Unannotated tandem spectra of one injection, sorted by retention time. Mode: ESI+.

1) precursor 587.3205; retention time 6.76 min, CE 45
101.063 41
109.063 26
111.040 26
113.040 17
125.058 100
131.073 21
133.083 66
137.056 90
139.072 28
155.065 26
175.051 22
179.068 13
274.271 27
346.050 18
422.201 18
497.213 22
544.313 40
585.300 18

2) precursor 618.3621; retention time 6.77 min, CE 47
109.025 12
111.037 15
112.073 81
113.078 12
170.083 11
202.102 12
243.118 11
275.172 12
294.223 14
299.162 12
395.267 15
395.304 27
412.313 19
413.318 100
414.321 11
431.326 55
449.338 29
449.365 12

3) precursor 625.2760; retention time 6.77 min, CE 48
103.036 82
118.968 87
123.114 50
131.067 56
136.920 39
145.060 96
179.032 38
180.061 66
183.102 34
190.044 29
193.080 77
223.879 70
233.064 41
297.214 35
300.024 51
322.184 41
340.201 73
625.274 100

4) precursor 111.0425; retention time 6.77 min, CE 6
110.101 2
111.042 100
111.077 3

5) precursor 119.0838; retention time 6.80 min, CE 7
104.060 6
117.068 6
119.084 100

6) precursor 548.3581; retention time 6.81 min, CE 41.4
103.073 44
104.102 23
116.042 14
133.083 100
156.930 30
177.107 40
182.045 16
183.099 27
259.057 9
260.063 31
279.033 11
343.149 20
357.055 6
453.178 10

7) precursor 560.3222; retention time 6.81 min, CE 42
101.058 27
111.043 100
112.048 12
113.056 15
117.087 26
125.936 18
128.082 3
129.051 48
133.081 70
134.086 5
151.049 19
151.089 11
155.067 44
161.089 11
195.113 20
217.115 12
307.137 30
524.899 15

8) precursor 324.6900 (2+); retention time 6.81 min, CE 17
100.052 48
109.061 21
111.042 50
113.057 18
122.062 54
125.057 14
129.053 19
131.069 25
133.084 100
144.074 23
151.091 22
155.068 38
166.087 19
173.080 20
176.597 12
177.108 53
239.144 19
326.228 24

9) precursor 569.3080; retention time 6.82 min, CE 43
114.089 1
567.284 1
567.418 1
569.308 100

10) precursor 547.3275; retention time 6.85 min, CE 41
111.040 4
117.053 11
124.988 12
131.067 6
133.082 100
134.081 5
173.034 11
223.076 12
259.054 8
364.180 16
385.221 3
489.092 6
545.286 8

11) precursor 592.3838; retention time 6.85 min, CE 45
111.029 17
115.046 26
131.066 29
133.082 100
153.093 48
164.065 16
181.106 14
217.998 9
343.152 14
344.164 64
549.272 6
590.409 22

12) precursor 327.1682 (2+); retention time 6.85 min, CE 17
100.046 18
111.042 42
155.068 23
164.069 16
175.093 17
225.591 14
287.145 31
303.136 26
331.172 18
391.180 13
433.220 18
465.718 13
477.227 75
478.224 22
521.251 100
522.253 14
565.275 81
566.278 31

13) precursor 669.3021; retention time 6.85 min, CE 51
103.039 63
112.074 23
190.048 37
294.225 22
325.028 47
353.156 50
515.379 19
557.226 15
609.293 60
610.307 25
669.297 100

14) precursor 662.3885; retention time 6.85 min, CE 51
110.095 10
111.041 100
125.057 16
131.075 15
133.084 79
155.069 30
159.079 9
286.275 6
347.219 32
349.735 16
431.020 10
487.076 8

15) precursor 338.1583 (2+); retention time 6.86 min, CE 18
109.100 3
129.049 3
159.132 3
225.074 3
305.075 4
315.630 4
336.153 11
336.651 5
338.158 26
392.190 6
521.245 5
522.253 10
523.249 5
566.275 4
567.282 4
653.326 100
654.329 37
655.329 14

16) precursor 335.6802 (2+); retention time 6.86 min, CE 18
100.992 14
111.043 34
133.083 43
175.092 14
177.109 20
225.585 15
233.071 20
260.104 24
303.141 12
305.152 15
313.139 37
394.204 12
477.222 69
478.228 14
521.249 83
522.249 14
565.275 69
653.328 100

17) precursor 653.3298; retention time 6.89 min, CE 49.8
111.040 1
653.329 100

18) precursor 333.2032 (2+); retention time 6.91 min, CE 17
109.063 45
110.063 23
111.042 39
122.065 36
125.057 21
129.050 19
131.067 26
133.084 100
144.075 48
151.095 25
153.071 24
155.067 25
173.076 27
175.011 21
177.108 16
269.139 15
316.186 15
331.219 65

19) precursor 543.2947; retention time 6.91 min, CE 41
111.041 100
125.058 51
127.037 51
130.104 61
133.096 36
135.078 47
137.055 45
140.983 61
155.066 75
160.043 54
184.071 76
188.075 57
199.034 41
215.055 36
233.059 58
239.160 46
327.172 45
407.111 40

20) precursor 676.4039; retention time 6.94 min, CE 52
111.040 100
115.052 26
125.061 92
129.054 26
133.084 31
155.073 31
516.400 44
579.326 28

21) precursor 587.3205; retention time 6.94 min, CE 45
109.063 16
111.043 33
125.060 53
133.080 76
133.132 4
137.057 100
144.064 50
145.015 24
156.873 7
173.075 35
191.101 40
373.148 7
395.308 8
518.853 5
539.142 6
585.276 55

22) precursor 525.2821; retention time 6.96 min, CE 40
102.090 3
106.035 3
112.059 2
121.066 3
123.113 3
131.083 2
137.059 3
142.052 2
183.094 2
184.069 4
187.074 2
203.105 3
254.205 2
259.149 2
293.169 3
523.249 3
523.296 4
525.281 100

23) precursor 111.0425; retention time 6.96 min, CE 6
110.066 1
111.042 100
111.080 7

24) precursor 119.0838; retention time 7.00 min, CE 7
102.045 1
103.052 7
104.054 4
117.068 4
119.084 100

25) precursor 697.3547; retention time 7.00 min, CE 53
103.040 1
109.066 1
111.044 1
111.077 1
125.057 1
131.067 1
135.040 1
190.047 3
299.229 1
515.374 4
516.374 2
637.377 1
679.326 1
697.355 100

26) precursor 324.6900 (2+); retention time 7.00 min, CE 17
100.050 42
101.059 17
110.093 19
111.043 65
122.064 37
131.067 17
133.084 100
149.022 29
151.093 25
155.067 38
155.093 30
156.072 16
223.082 17
283.173 21
287.142 23
326.298 19
327.167 23
375.185 19

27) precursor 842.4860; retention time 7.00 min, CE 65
100.112 20
101.021 51
123.113 73
127.079 100
133.080 48
154.119 34
157.096 14
198.056 9
213.156 21
243.129 30
281.218 35
438.186 36
448.297 22
448.333 80
515.360 40
575.292 19
635.322 20

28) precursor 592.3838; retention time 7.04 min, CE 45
101.058 18
131.066 36
133.083 100
134.086 24
147.098 44
164.077 22
166.041 33
209.118 27
223.155 9
343.161 33
344.176 8
461.937 16
536.962 18

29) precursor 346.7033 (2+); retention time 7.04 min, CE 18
100.052 20
102.074 17
111.042 49
122.065 39
125.057 12
129.053 35
131.067 13
133.084 100
134.086 12
144.074 21
151.096 12
155.066 23
173.076 12
175.092 14
177.108 23
197.609 16
199.094 17
239.146 13

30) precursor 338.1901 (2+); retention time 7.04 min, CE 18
100.032 35
109.025 28
109.057 20
111.041 73
113.056 37
122.066 28
123.076 37
125.054 23
129.053 100
131.067 56
133.083 86
144.074 56
149.061 41
155.071 22
199.095 20
270.489 25
305.168 32
653.326 84

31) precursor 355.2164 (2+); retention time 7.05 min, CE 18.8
100.050 15
107.070 8
109.042 12
109.063 46
111.041 33
122.061 10
131.069 14
133.084 85
134.088 9
144.076 15
151.092 9
155.068 18
166.088 21
177.111 17
239.145 8
261.130 9
297.217 17
315.227 100

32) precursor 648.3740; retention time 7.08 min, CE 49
111.038 66
113.057 100
125.053 39
129.053 48
131.067 79
133.084 75
137.066 33
155.079 5
173.075 19
199.092 11
267.978 15

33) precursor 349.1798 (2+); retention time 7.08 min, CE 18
100.049 23
111.041 35
125.057 16
129.055 21
131.070 26
133.084 83
134.086 32
155.066 23
243.141 21
303.135 18
331.169 18
347.164 48
349.184 31
478.224 32
521.251 36
565.274 100
566.276 18
609.298 33

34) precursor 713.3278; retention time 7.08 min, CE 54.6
133.083 19
140.105 33
215.086 100
216.121 26
271.978 33
272.143 16
295.242 28
326.134 8
448.333 27
493.221 18
498.370 16
515.376 27
631.289 13
653.328 83
653.399 25
689.246 25
713.328 36

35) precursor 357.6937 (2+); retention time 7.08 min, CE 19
109.063 41
111.043 45
122.061 17
133.085 47
155.067 17
175.092 14
206.012 16
261.131 21
305.152 18
315.227 84
316.227 29
335.147 22
347.165 19
477.222 30
521.252 46
565.275 100
609.301 42
697.352 19

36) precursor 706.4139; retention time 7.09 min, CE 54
107.048 49
111.044 44
129.051 36
133.084 100
209.128 19
221.980 15
233.065 23
306.274 23
318.668 40
322.061 36
349.149 35
367.028 17
428.306 38
443.194 15
513.205 46
615.274 23
650.305 32
652.334 26

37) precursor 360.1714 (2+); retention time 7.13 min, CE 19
133.084 15
219.106 6
317.228 6
332.170 15
358.162 21
360.170 44
477.219 9
478.228 6
521.244 7
522.259 9
565.271 6
566.279 23
567.277 9
609.304 6
697.351 100
697.427 12
698.356 32
699.362 12

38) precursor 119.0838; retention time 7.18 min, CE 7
103.053 4
104.059 2
105.070 3
115.050 3
116.057 4
117.076 5
119.084 100

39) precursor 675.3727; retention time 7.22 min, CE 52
109.057 27
111.043 100
111.064 7
113.059 22
117.088 11
119.025 10
125.057 45
133.083 22
173.086 12
260.232 21
271.090 16
285.068 25
412.810 8
428.234 8
448.342 22
562.293 4
584.334 7

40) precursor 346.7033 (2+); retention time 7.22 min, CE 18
111.042 64
122.068 30
123.067 12
127.035 16
129.048 21
131.069 23
133.084 100
135.116 20
137.058 25
155.068 48
166.056 18
173.075 13
175.091 14
177.109 14
197.133 11
243.116 18
315.234 13
327.266 11

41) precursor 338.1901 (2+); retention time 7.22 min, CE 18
100.056 23
101.058 32
109.061 17
111.042 72
122.061 73
125.058 43
129.052 56
131.069 27
132.073 21
133.083 100
138.066 22
144.075 18
145.083 16
155.069 17
177.107 20
304.152 18
308.144 19
525.282 19

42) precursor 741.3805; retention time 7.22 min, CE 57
102.090 1
109.027 1
111.044 1
113.056 3
115.049 1
125.057 1
127.070 1
128.078 1
129.051 1
130.057 1
133.084 2
134.094 1
139.072 1
355.196 1
697.347 1
722.367 1
741.381 100

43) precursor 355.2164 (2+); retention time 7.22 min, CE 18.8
105.067 8
109.063 50
111.042 17
111.052 10
122.062 21
125.058 11
129.052 16
131.084 10
133.084 53
145.100 8
155.069 12
166.092 7
177.108 16
239.144 7
255.207 16
279.207 8
315.227 100
315.263 10

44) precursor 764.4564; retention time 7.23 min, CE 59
105.067 20
109.063 26
111.042 45
115.051 56
125.056 51
129.050 19
133.082 100
175.095 13
181.093 17
190.050 38
192.983 10
204.004 51
263.100 12
356.259 11
364.204 11
515.360 23
638.256 9
653.293 44

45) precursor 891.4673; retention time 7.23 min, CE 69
107.047 37
109.073 41
110.064 25
111.042 100
112.044 33
133.084 66
137.055 18
175.092 15
177.108 25
190.047 35
199.028 13
201.092 19
259.126 18
389.162 21
399.014 29
516.392 23
637.383 12
891.462 89

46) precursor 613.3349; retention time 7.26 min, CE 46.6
136.916 1
145.015 1
170.087 1
174.085 2
243.113 2
331.046 1
366.200 1
404.179 1
513.173 1
569.302 1
569.668 1
611.311 2
611.410 3
613.332 100

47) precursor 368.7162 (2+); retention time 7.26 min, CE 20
100.049 16
100.556 19
103.043 13
105.067 13
111.043 80
122.062 37
122.562 13
125.057 23
131.070 16
133.084 100
137.058 16
144.076 30
155.068 37
166.087 32
175.093 39
177.110 56
219.632 16
257.053 13

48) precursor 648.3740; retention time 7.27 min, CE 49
103.035 26
109.026 13
111.042 69
113.056 36
133.080 100
155.064 7
173.093 26
286.161 18
287.142 21
421.093 20
566.066 23
637.420 3

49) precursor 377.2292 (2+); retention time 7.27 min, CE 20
100.049 24
109.064 14
111.042 32
112.044 17
122.063 77
125.057 18
129.050 16
131.068 33
133.085 100
134.086 18
137.060 15
155.069 27
156.068 14
166.090 13
173.079 17
177.110 36
317.241 34
375.189 17

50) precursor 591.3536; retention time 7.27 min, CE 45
115.073 59
120.078 27
129.087 41
133.083 100
141.087 31
142.090 6
152.069 43
161.113 11
217.028 41
233.059 43
242.890 37
301.081 20
333.173 20
403.276 6
449.152 27

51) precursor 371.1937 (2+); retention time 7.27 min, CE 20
111.042 52
112.044 14
125.057 16
129.053 14
133.084 100
134.088 25
144.576 16
155.068 23
261.122 21
303.134 20
305.157 15
313.113 34
347.161 15
521.250 22
565.274 30
567.276 17
609.301 58
653.324 29

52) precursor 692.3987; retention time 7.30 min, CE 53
111.043 100
129.057 14
133.064 30
133.086 60
137.066 4
155.064 13
181.078 29
287.159 5
408.144 6
569.298 5

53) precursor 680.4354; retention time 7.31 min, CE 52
103.209 12
133.083 100
156.072 7

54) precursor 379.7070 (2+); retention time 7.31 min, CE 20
100.053 21
102.066 22
111.043 40
122.061 27
133.085 78
175.094 33
177.108 45
261.128 30
335.147 34
349.176 22
357.163 27
393.207 22
521.252 27
565.272 68
566.275 24
609.301 100
610.302 30
653.331 32

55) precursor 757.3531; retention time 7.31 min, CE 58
103.036 55
105.067 32
108.994 27
115.054 20
127.035 17
142.936 87
190.047 69
234.076 16
382.125 25
515.368 21
516.381 25
518.133 29
527.176 20
697.350 100
698.346 38
698.410 35
757.357 37

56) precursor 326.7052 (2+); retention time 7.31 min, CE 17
102.067 26
102.566 4
109.100 5
124.079 24
133.084 100
143.090 5
146.091 3
151.091 4
177.111 23
206.007 5
221.135 7
245.224 3
258.046 3
318.164 4
325.194 3
433.221 5
477.218 4
566.340 4

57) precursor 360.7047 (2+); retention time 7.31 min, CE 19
100.050 20
102.067 14
111.043 45
113.058 11
117.088 6
122.065 21
129.052 24
131.069 14
132.071 8
133.084 100
144.080 12
155.067 33
173.076 14
175.095 10
177.109 16
219.116 6
287.144 6
698.357 6

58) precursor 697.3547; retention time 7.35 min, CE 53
115.054 27
115.097 1
159.079 2
177.086 1
190.045 1
203.104 1
287.130 1
288.186 1
339.080 1
431.259 1
470.313 1
515.369 1
520.226 1
695.854 1
697.353 100

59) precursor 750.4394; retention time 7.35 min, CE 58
111.045 100
113.056 58
128.035 87
133.085 53
142.057 35
146.032 29
177.093 32
199.019 36
243.118 44
248.097 32
305.141 25
317.084 27
328.030 55
393.199 37
395.212 49
396.167 25
521.904 21
635.329 27

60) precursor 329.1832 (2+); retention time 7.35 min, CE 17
102.566 15
106.033 11
109.063 8
129.058 8
133.084 100
144.074 11
177.109 17
239.171 8
292.115 10
309.663 8
327.242 10
430.348 9
437.225 29
481.161 8
481.251 42
525.279 43
569.306 24
570.308 9

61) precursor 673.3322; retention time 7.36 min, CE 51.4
102.089 58
123.086 24
134.078 88
139.111 34
158.120 100
189.039 36
191.033 84
210.970 33
323.183 37
448.193 26
455.143 38
525.019 29
565.221 46
613.332 28
614.341 24
654.886 44
670.404 29
673.335 51

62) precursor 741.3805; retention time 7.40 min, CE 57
100.044 1
111.029 2
111.048 4
133.080 2
134.084 1
228.120 1
564.418 1
741.382 100

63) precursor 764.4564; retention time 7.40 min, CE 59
100.999 36
111.043 100
133.084 92
189.046 33
393.200 25
434.169 16
476.223 48
515.368 22

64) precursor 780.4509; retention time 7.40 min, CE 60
109.063 38
111.041 27
112.042 19
113.057 37
114.058 14
115.055 80
125.057 33
127.073 35
133.084 100
137.057 30
155.068 33
217.105 29
287.142 29
298.966 10
301.105 26
448.326 24
488.281 28
512.172 22

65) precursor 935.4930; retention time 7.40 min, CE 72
104.106 21
111.041 100
112.044 12
113.057 25
126.060 16
131.072 9
133.068 34
133.084 40
137.058 13
155.067 12
174.089 42
175.002 14
184.071 23
287.148 16
337.208 23
351.098 22
456.861 13
516.373 12

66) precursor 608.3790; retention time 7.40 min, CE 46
115.055 8
133.083 52
134.086 10
146.093 15
147.090 10
152.043 11
160.074 7
167.062 8
174.090 98
188.105 11
195.063 100
205.106 11
236.105 12
236.130 14
242.116 14
290.141 9
336.153 11
365.181 8

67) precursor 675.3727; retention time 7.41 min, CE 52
111.040 91
125.056 37
127.035 16
133.084 100
155.066 85
177.126 50
177.160 77
199.088 28
243.118 57
348.351 60
525.267 67
613.282 18
658.910 16
673.329 76
673.374 24

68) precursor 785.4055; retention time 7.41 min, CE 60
100.045 2
111.045 5
115.080 3
116.058 2
119.047 2
126.063 2
131.067 3
133.093 3
139.072 2
156.072 2
158.944 2
178.082 2
241.119 2
423.268 2
494.275 2
547.250 2
741.380 2
785.405 100

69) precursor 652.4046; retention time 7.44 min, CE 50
114.052 8
133.083 100
175.095 20
238.031 10
308.186 15
551.716 7

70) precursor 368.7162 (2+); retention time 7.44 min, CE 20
100.049 23
101.062 16
109.061 13
111.044 25
112.044 13
113.056 8
122.061 10
129.053 10
131.067 10
132.398 7
133.084 100
144.077 15
151.082 7
155.066 20
175.095 7
188.106 24
219.636 10
225.157 9

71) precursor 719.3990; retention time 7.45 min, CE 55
111.045 17
129.047 63
131.067 49
133.085 100
142.930 45
177.112 60
402.970 27
454.178 27
527.256 25

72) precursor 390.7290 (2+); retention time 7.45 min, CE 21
100.050 38
100.553 11
101.055 9
102.073 9
109.063 10
111.041 53
113.058 12
122.061 13
122.558 11
125.058 14
129.052 9
131.068 31
133.084 100
134.088 19
155.067 22
166.091 9
177.108 18
217.105 9

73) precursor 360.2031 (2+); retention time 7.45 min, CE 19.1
100.049 21
110.064 19
111.041 19
129.052 29
133.084 100
144.053 24
145.078 19
155.065 29
162.053 13
177.106 32
194.150 14
299.211 14
315.227 16
318.233 19
337.165 15
358.283 26
525.219 14
569.305 16

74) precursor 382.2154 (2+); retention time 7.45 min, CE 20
111.042 63
122.066 20
125.057 16
129.050 21
131.067 18
133.084 100
135.099 20
137.054 15
138.036 16
144.077 23
151.095 18
173.080 18
261.131 17
380.269 16
380.685 24
610.299 16
741.376 54
742.379 29

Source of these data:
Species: Homo sapiens
Instrument: Agilent 6550 QTOF
Method: RPLC positive mode
Material: follicular fluid
This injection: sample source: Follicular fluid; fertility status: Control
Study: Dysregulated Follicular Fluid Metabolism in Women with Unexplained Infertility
